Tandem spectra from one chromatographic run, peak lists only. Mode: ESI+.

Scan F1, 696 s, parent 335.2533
100.066 4
180.061 4
246.073 4
313.204 15
331.215 13
335.254 100

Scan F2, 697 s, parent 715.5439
125.020 3
335.187 1
335.255 100
336.258 19
337.259 2
403.281 78
404.284 20
405.288 2

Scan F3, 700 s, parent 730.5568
97.102 5
109.103 5
136.038 15
137.133 4
154.051 8
165.165 5
184.076 13
191.171 5
247.248 4
264.123 4
281.240 5
299.260 11
306.172 6
334.203 7
335.251 5
348.219 5
351.130 5
400.283 10
403.284 6
418.294 100
419.298 30
686.446 4

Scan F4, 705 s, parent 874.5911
223.126 3
297.219 4
321.249 4
339.267 13
340.273 7
354.180 3
356.194 4
357.278 9
358.275 4
374.197 5
376.193 4
409.219 3
411.213 5
412.201 3
413.178 9
464.283 100
465.286 25
466.288 10
482.292 6
485.359 26
486.363 9
820.566 3

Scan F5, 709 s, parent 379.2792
131.000 17
132.994 6
142.998 10
145.017 12
153.022 10
157.013 15
167.008 8
170.997 16
174.989 19
181.051 10
185.011 27
187.009 7
189.005 52
190.998 11
195.064 13
198.996 6
199.027 16
203.019 7
205.014 9
227.058 7
297.279 7
379.282 100

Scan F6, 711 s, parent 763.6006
184.073 10
185.075 2
379.282 100
380.287 18
381.288 2
407.313 40
408.318 11
409.315 2
441.250 1

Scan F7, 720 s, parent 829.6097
211.079 1
303.240 1
387.288 3
405.296 15
406.302 3
443.274 5
447.199 1
447.308 100
448.313 23
449.312 5
485.349 3
829.606 1

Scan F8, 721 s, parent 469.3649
111.043 5
130.942 5
135.043 6
137.098 7
173.110 4
175.142 6
187.039 4
189.124 5
209.081 8
215.171 5
217.197 7
218.137 4
223.093 8
301.067 5
319.255 7
321.275 6
341.288 5
467.321 6
469.363 100

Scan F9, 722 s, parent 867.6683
123.042 1
405.297 2
406.287 1
440.327 2
441.333 1
443.276 16
444.283 3
447.216 1
447.308 63
448.311 6
483.342 2
483.384 1
485.280 2
485.360 100
486.363 29
487.366 6

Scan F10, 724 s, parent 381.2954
131.000 36
140.987 21
142.998 40
153.021 25
157.018 26
159.010 21
169.016 21
170.994 49
172.988 23
174.991 89
181.052 31
183.028 21
185.010 100
187.005 31
189.005 80
190.999 42
195.067 29
199.003 36
199.024 56
201.020 22
203.018 31
213.043 26

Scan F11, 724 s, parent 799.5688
163.117 4
184.072 4
227.100 4
253.105 4
341.150 4
375.252 12
376.251 6
381.298 19
382.307 5
387.291 7
401.301 5
405.297 7
419.259 5
421.287 7
440.324 6
441.334 23
447.251 4
447.307 100
448.313 37
449.313 6
485.354 8
797.525 5

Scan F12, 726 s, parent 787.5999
184.073 12
403.285 1
405.297 100
406.300 27
407.306 4

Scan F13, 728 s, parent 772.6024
147.117 9
161.133 13
165.089 11
182.122 6
184.075 14
196.133 7
255.209 48
256.213 14
405.297 14
555.478 19
556.466 6
665.552 16
666.561 6
694.578 37
695.585 13
712.492 7
712.589 100
713.588 57
714.599 14
754.612 11
755.592 9
772.604 66

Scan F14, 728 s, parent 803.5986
109.095 2
134.101 2
184.073 5
185.127 2
244.130 28
245.128 3
283.112 2
315.161 2
328.205 2
361.269 9
405.298 88
406.299 26
407.304 3
419.293 3
421.293 100
422.294 25
423.199 2
423.296 4
507.827 2
539.252 2
590.299 2
703.399 4

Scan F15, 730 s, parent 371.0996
151.021 6
167.059 12
169.038 7
225.046 6
250.967 6
265.025 6
267.000 51
267.999 17
268.979 50
269.986 8
270.987 6
281.051 11
283.029 26
285.008 100
285.950 6
286.013 33
287.004 14
288.005 5
299.060 37
300.063 10
303.016 8
304.022 5

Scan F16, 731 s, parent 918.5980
227.143 6
227.178 3
241.197 3
319.237 6
320.255 3
337.253 22
338.255 8
339.263 4
355.257 4
357.272 5
455.319 3
469.334 7
490.209 3
490.295 100
491.301 32
492.308 9
508.305 9
509.314 4
526.312 7
846.562 4
864.575 3
900.593 4

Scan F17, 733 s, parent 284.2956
88.077 6
97.067 6
97.101 4
100.080 4
105.075 4
107.082 4
109.101 8
121.100 12
135.116 6
147.083 4
147.117 7
153.127 4
160.016 4
185.112 4
192.870 6
200.200 5
204.859 4
215.889 4
233.895 4
241.111 4
284.296 100

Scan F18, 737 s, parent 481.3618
123.043 3
147.114 4
160.952 3
179.107 3
193.083 4
199.024 3
205.086 3
213.039 3
218.921 3
226.115 3
229.032 3
253.153 3
301.299 3
479.352 7
481.365 100

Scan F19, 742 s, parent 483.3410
147.115 4
166.093 3
179.099 3
187.071 5
197.074 3
199.144 4
203.064 3
226.054 4
241.939 3
256.235 3
283.266 4
319.258 18
320.266 3
353.199 3
481.363 53
483.347 100

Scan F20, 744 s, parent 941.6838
197.079 3
319.264 7
481.368 10
482.337 100
483.343 39
484.343 8
485.360 5
620.453 2
645.959 2
939.718 2

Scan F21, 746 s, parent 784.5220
124.998 2
184.037 2
184.074 100
185.076 9
186.069 2
204.095 2
253.139 2
296.257 2
298.272 3
308.296 2
312.280 4
326.118 2
355.258 2
360.024 2
398.194 2
401.184 2
407.316 2
506.488 5
524.500 38
525.508 23
526.510 4

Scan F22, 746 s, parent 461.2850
107.085 2
109.102 3
136.088 4
137.060 2
137.095 7
147.113 2
149.099 4
164.084 11
165.091 100
166.094 17
167.100 2
177.091 3
187.111 3
191.106 2
201.127 2
203.105 3
205.123 7
231.139 2
414.346 6
415.356 3
442.342 2
461.291 3

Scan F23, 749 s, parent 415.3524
105.070 1
109.066 2
123.081 6
137.058 3
145.100 2
147.112 2
150.068 2
151.076 100
152.079 10
159.119 2
161.131 6
165.091 2
173.099 2
173.128 1
176.083 4
177.091 11
178.097 2
191.107 31
192.109 6
205.123 7
255.210 5
273.221 5

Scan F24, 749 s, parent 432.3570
95.089 3
109.102 5
122.073 4
137.061 5
150.067 26
151.075 100
152.076 7
153.084 7
163.081 6
165.092 6
173.100 5
175.074 4
177.090 6
189.091 8
191.108 36
192.107 6
205.119 10
217.118 3
231.138 5
414.304 5
414.350 42
415.353 16

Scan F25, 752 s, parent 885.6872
305.277 3
454.341 100
455.346 36
456.350 6
885.690 14

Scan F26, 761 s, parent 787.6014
121.098 2
124.995 2
125.022 2
184.024 3
184.074 83
185.079 7
214.121 1
240.065 2
277.178 1
313.292 2
323.297 2
372.221 1
405.223 4
405.297 100
406.298 27
407.307 3
423.306 8
424.299 2
524.505 10
525.520 3
785.481 2
785.537 6

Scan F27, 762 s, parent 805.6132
124.999 3
146.985 3
184.074 33
254.246 2
313.271 5
345.275 2
363.279 3
381.310 4
403.273 2
405.297 100
406.304 16
407.167 2
407.307 3
420.315 2
423.242 3
423.307 89
424.309 19
425.311 5
447.243 2
519.357 2
531.286 2
546.440 3

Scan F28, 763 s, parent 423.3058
107.084 3
108.043 9
109.047 10
110.059 13
116.985 4
131.001 4
136.039 100
137.043 19
141.995 3
153.023 8
154.045 6
155.019 4
157.016 4
175.152 4
199.035 4
234.110 4
293.135 4
402.300 9
403.305 10
420.312 14
421.311 24
423.309 28

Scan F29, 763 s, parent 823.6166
147.115 2
175.149 3
180.102 2
181.084 3
184.075 5
185.062 2
269.191 3
339.262 2
357.279 5
361.204 3
363.290 4
367.302 2
395.296 16
396.302 6
403.285 3
413.301 7
420.306 2
423.309 100
424.309 20
425.310 4
438.189 4
787.575 4

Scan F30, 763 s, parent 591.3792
109.104 6
204.047 11
206.062 100
207.070 16
208.065 9
213.078 5
218.065 12
227.186 6
234.060 7
250.050 8
307.076 56
319.255 5
321.097 5
423.303 7
470.348 78
471.298 6
471.348 33
472.345 9
573.361 11
588.538 7
589.449 5
591.383 19

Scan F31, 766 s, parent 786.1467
98.989 1
104.109 1
124.995 1
148.000 1
149.091 2
184.073 100
185.078 5
199.145 1
233.155 2
235.131 2
267.080 1
312.292 2
323.181 1
339.270 2
464.285 5
465.287 3
524.498 4
525.521 2
648.979 1
784.524 2
784.583 2
786.151 12

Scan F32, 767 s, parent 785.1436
184.073 100
185.075 13
203.182 2
229.148 2
243.216 2
252.272 2
299.228 1
305.210 4
321.270 2
357.284 2
381.111 2
407.282 2
464.279 2
466.284 2
524.496 7
525.511 3
785.142 22

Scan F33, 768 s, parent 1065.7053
126.055 7
138.051 9
151.073 5
168.062 14
186.077 26
204.086 100
205.099 6
252.267 6
264.268 70
265.275 21
282.283 17
381.182 8
454.336 7
490.489 7
502.497 25
504.505 7
520.473 7
520.514 57
521.511 17
682.556 18
683.566 6
845.632 6

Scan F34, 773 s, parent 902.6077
107.088 4
123.036 4
147.117 5
151.109 5
181.080 4
187.147 4
201.165 9
211.144 5
236.088 8
237.111 4
274.114 4
321.262 7
339.268 18
340.271 7
357.272 8
490.295 6
492.310 100
493.312 37
494.323 6
848.579 4
884.570 4
884.637 4

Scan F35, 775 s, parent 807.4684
123.079 7
180.101 51
184.073 100
271.106 7
297.121 9
298.128 6
299.138 6
301.154 68
302.156 8
357.283 8
377.202 7
390.341 9
461.192 9
462.201 9
464.201 8
487.294 9
489.314 9
501.304 11
583.264 7
584.264 26
666.398 11
789.451 16

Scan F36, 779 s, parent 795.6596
107.086 1
184.071 4
271.115 1
283.127 1
357.283 3
381.298 1
409.224 1
409.328 100
410.330 20
411.257 1
411.332 4
422.153 2
437.196 2
453.333 1
538.518 10
539.522 2
778.369 1
778.427 13
779.422 7
780.422 2
792.578 2
793.583 1

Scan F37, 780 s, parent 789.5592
119.086 1
124.999 1
153.056 1
184.074 19
185.076 2
209.080 1
293.248 1
295.151 2
313.279 1
397.269 7
398.273 2
403.273 2
404.274 1
409.333 1
415.282 5
416.290 1
771.553 4
772.551 2
786.589 1
787.462 1
787.540 4
789.562 100

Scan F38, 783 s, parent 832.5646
121.098 4
181.082 4
239.220 4
247.133 5
262.253 43
263.252 6
280.263 23
313.274 100
314.279 24
360.228 16
404.315 12
416.250 8
422.327 21
423.329 6
434.269 8
575.503 26
654.488 16
655.501 8
672.496 43
673.499 18
830.593 6
832.571 12

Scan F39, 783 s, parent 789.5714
151.109 4
153.053 4
184.073 85
185.078 14
186.072 3
195.098 4
253.006 3
313.267 4
331.278 4
357.290 3
397.269 9
415.194 3
415.268 8
435.318 3
451.336 3
502.309 3
771.544 3
786.523 3
786.619 4
787.475 5
787.547 13
789.565 100

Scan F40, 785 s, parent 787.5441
117.962 2
120.966 1
123.047 1
155.043 1
184.073 100
185.075 9
234.135 1
234.158 2
282.998 1
357.294 2
362.302 1
395.251 4
396.260 2
415.284 2
607.272 1
771.553 2
785.560 2
785.588 2
787.547 81

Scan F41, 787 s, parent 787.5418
98.986 1
105.067 1
184.073 51
185.078 3
186.079 1
203.177 1
209.075 1
219.130 1
223.092 1
280.153 1
314.248 1
356.261 1
357.282 1
362.310 1
395.185 1
395.255 8
396.259 2
415.273 1
421.947 1
784.543 1
784.596 1
787.546 100

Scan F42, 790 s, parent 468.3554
159.020 5
160.076 65
186.065 22
187.065 8
189.004 7
192.080 6
267.117 6
305.278 20
306.296 6
308.328 6
321.169 6
333.163 6
454.360 7
468.355 100

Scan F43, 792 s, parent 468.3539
160.081 6
165.089 5
174.144 2
186.065 24
187.038 2
187.070 3
204.073 2
220.815 2
221.080 2
227.035 2
287.305 2
305.282 13
306.284 3
367.243 2
367.798 2
393.282 2
466.362 2
468.356 100

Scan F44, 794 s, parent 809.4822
126.054 12
138.056 17
168.064 13
180.103 100
181.107 13
184.073 95
185.077 11
186.072 24
204.088 32
238.252 10
244.130 14
285.119 11
303.170 73
304.173 19
313.272 20
462.199 31
489.310 16
501.306 15
666.388 21
667.395 20
791.467 10
807.557 10

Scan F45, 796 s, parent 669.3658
95.089 2
123.042 2
149.097 2
227.124 2
286.025 14
287.032 2
288.021 4
306.279 100
307.284 23
318.050 15
319.065 2
320.054 5
321.049 2
336.320 4
337.131 2
346.087 8
355.186 2
364.096 8
366.095 2
496.470 3
622.024 4
669.371 10

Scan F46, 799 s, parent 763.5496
147.117 5
163.153 7
184.072 87
185.077 8
191.105 5
199.145 6
211.144 5
229.201 5
243.181 7
309.256 30
310.264 11
313.284 6
337.253 34
353.244 6
355.261 100
356.266 22
357.280 24
373.229 6
373.270 25
374.274 5
760.514 5
761.580 6

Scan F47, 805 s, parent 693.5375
94.068 4
250.250 3
262.252 16
266.283 10
284.286 5
285.128 4
296.295 3
309.299 5
312.270 4
326.303 17
355.275 4
357.199 3
522.491 3
522.522 9
534.523 7
535.523 6
552.434 4
552.533 100
553.538 46
554.539 4
622.037 5
691.503 6

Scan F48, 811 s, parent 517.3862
119.085 4
136.116 5
154.920 4
184.890 5
290.895 4
291.083 7
347.136 21
356.327 7
403.210 17
404.206 9
405.203 4
515.425 4
517.384 100

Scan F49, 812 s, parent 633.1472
149.140 4
164.921 6
193.080 5
223.059 4
224.066 10
225.061 9
226.053 6
227.043 5
228.039 4
257.168 9
268.998 5
285.002 9
286.009 6
299.062 7
300.059 7
301.055 10
355.069 6
356.071 10
357.072 10
358.069 10
631.471 9
633.149 100

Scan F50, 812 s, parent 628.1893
223.064 62
224.068 13
225.045 33
226.043 8
227.044 11
267.001 12
281.051 20
285.009 48
297.081 8
299.061 48
300.064 16
301.059 10
341.018 7
342.019 7
355.070 100
356.071 22
357.068 21
359.030 35
371.098 21
373.083 8
429.091 10
625.026 7

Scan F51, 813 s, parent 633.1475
223.062 4
224.067 3
225.057 8
226.042 2
227.043 4
285.011 3
286.012 4
287.010 5
299.064 4
300.063 3
301.061 4
302.056 2
355.071 7
356.069 6
357.070 12
358.068 4
359.027 2
360.031 3
361.026 5
362.027 2
373.100 2
633.150 100

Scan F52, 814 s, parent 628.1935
149.045 7
167.053 8
223.064 54
224.062 14
225.044 38
267.000 10
281.051 13
285.009 53
286.010 14
287.008 7
297.080 6
299.061 54
300.062 15
341.016 11
355.071 100
356.072 32
357.065 16
359.026 27
360.028 8
361.029 6
371.100 17
625.037 6

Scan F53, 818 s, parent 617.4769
93.075 8
195.140 8
274.925 8
289.941 8
290.926 13
291.940 8
329.956 9
331.958 19
335.219 58
337.217 8
393.972 12
395.965 11
413.976 20
415.976 24
455.988 21
475.993 38
477.993 57
539.941 8
540.006 100
558.021 43
615.474 21
617.475 39

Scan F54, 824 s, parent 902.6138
187.077 2
195.108 2
203.184 2
229.159 3
236.096 5
241.190 3
321.262 4
339.267 14
340.271 3
357.278 9
358.297 2
382.216 3
490.300 4
491.299 3
492.310 100
493.314 33
494.326 5
510.323 4
511.339 3
866.602 4
884.605 3
885.591 3

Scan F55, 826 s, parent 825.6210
107.084 5
175.136 3
201.164 3
241.195 4
249.184 4
253.201 4
289.215 10
290.233 3
341.133 3
357.280 19
369.147 3
380.290 3
397.311 100
398.314 21
415.325 3
823.569 4

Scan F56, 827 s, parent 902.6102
215.178 2
229.158 2
236.094 2
321.254 4
339.268 15
340.271 3
357.278 9
358.282 2
382.202 2
384.211 2
490.298 1
492.311 100
493.314 32
494.316 6
510.322 5
511.326 2
848.581 3
849.583 2
866.587 4
867.594 2
884.604 3
885.606 2

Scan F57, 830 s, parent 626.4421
287.949 2
328.122 3
344.155 2
355.073 2
393.967 2
394.974 3
416.973 2
456.001 2
476.998 2
477.995 4
478.999 5
479.993 2
540.005 4
541.012 15
542.009 5
559.019 4
560.022 2
608.433 12
609.435 7
623.034 100
624.034 28
626.446 4

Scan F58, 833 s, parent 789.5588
81.072 1
184.073 34
185.077 4
186.079 2
197.076 1
219.144 2
223.095 2
303.235 1
357.273 5
358.289 3
397.271 5
398.280 2
401.255 2
415.216 2
415.277 7
416.283 3
619.468 1
786.600 2
787.509 2
787.576 2
789.563 100

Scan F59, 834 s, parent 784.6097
86.097 1
104.109 1
121.101 1
147.112 2
175.150 2
181.079 1
184.073 100
185.080 5
207.133 2
215.180 4
249.184 1
321.175 1
339.138 1
339.272 5
340.277 1
357.280 50
358.282 14
359.281 1
376.285 2
713.556 1
732.531 1
782.550 2

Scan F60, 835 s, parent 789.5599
184.073 4
185.077 1
357.277 1
358.278 2
359.281 1
397.272 5
398.272 1
415.283 5
416.285 1
789.563 100

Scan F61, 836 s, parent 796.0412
163.154 4
184.073 13
215.179 6
221.153 8
339.268 10
341.159 4
357.279 100
358.281 21
369.319 4
411.184 4
413.200 10
414.213 5
415.201 6
416.285 4
429.196 5
433.214 4
449.228 7
539.527 4
759.318 5
791.566 5
792.571 19
793.538 10

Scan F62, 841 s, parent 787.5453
167.111 2
184.073 100
185.078 7
186.076 2
217.205 2
297.043 2
299.268 2
357.277 8
358.283 3
396.216 2
397.284 3
413.267 7
415.277 3
478.954 2
488.221 3
725.481 2
784.573 2
785.160 3
785.574 3
787.549 42

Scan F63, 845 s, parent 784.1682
149.133 1
184.073 100
185.075 9
186.079 1
193.104 1
234.174 1
253.147 2
262.117 1
303.141 2
321.255 1
356.268 2
357.275 6
358.296 2
372.877 1
437.199 2
464.285 7
465.291 1
595.223 1
765.166 1
781.499 1
782.534 2
784.171 12

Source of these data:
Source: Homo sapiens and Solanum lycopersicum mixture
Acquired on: maXis
Material: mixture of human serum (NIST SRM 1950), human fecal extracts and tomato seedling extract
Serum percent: 0
Extract: 70/30 methanol/water, SPE Oasis HLB
Dataset: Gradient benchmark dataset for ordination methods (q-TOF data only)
